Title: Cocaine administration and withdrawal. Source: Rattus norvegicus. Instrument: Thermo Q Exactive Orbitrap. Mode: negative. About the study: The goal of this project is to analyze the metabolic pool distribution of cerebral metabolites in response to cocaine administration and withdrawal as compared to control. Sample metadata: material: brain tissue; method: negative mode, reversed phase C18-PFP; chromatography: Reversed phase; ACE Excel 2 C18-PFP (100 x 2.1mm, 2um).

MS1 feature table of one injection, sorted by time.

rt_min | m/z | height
5.97 | 921.3 | 9.2e3
5.97 | 656.9 | 9.1e3
5.97 | 300.5 | 8.7e3
5.97 | 853.9 | 8.1e3
5.97 | 869.4 | 7.6e3
5.97 | 739.6 | 7.1e3
5.97 | 671.5 | 6.2e3
5.97 | 644.1 | 6.1e3
5.98 | 846.5 | 1.7e4
5.98 | 662.7 | 1.6e4
5.98 | 692.4 | 1.3e4
5.98 | 384.9 | 1.3e4
5.98 | 794.9 | 1.2e4
5.98 | 732.6 | 9.2e3
5.98 | 563.8 | 7.8e3
5.98 | 617.5 | 6.7e3
5.98 | 151.0 | 6.3e3
5.99 | 966.8 | 3.3e4
5.99 | 355.2 | 3.0e4
5.99 | 566.4 | 1.8e4
5.99 | 428.9 | 1.7e4
5.99 | 435.3 | 1.7e4
5.99 | 938.9 | 1.4e4
5.99 | 686.2 | 1.2e4
5.99 | 364.4 | 1.1e4
5.99 | 743.4 | 1.1e4
5.99 | 769.9 | 8.1e3
5.99 | 706.6 | 7.4e3
5.99 | 679.7 | 7.2e3
5.99 | 730.7 | 6.8e3
5.99 | 998.1 | 5.9e3
5.99 | 664.7 | 5.9e3
6.00 | 595.5 | 2.5e4
6.00 | 847.6 | 2.4e4
6.00 | 665.9 | 1.9e4
6.00 | 452.4 | 1.7e4
6.00 | 953.8 | 1.5e4
6.00 | 603.9 | 1.5e4
6.00 | 998.8 | 1.1e4
6.00 | 752.6 | 7.9e3
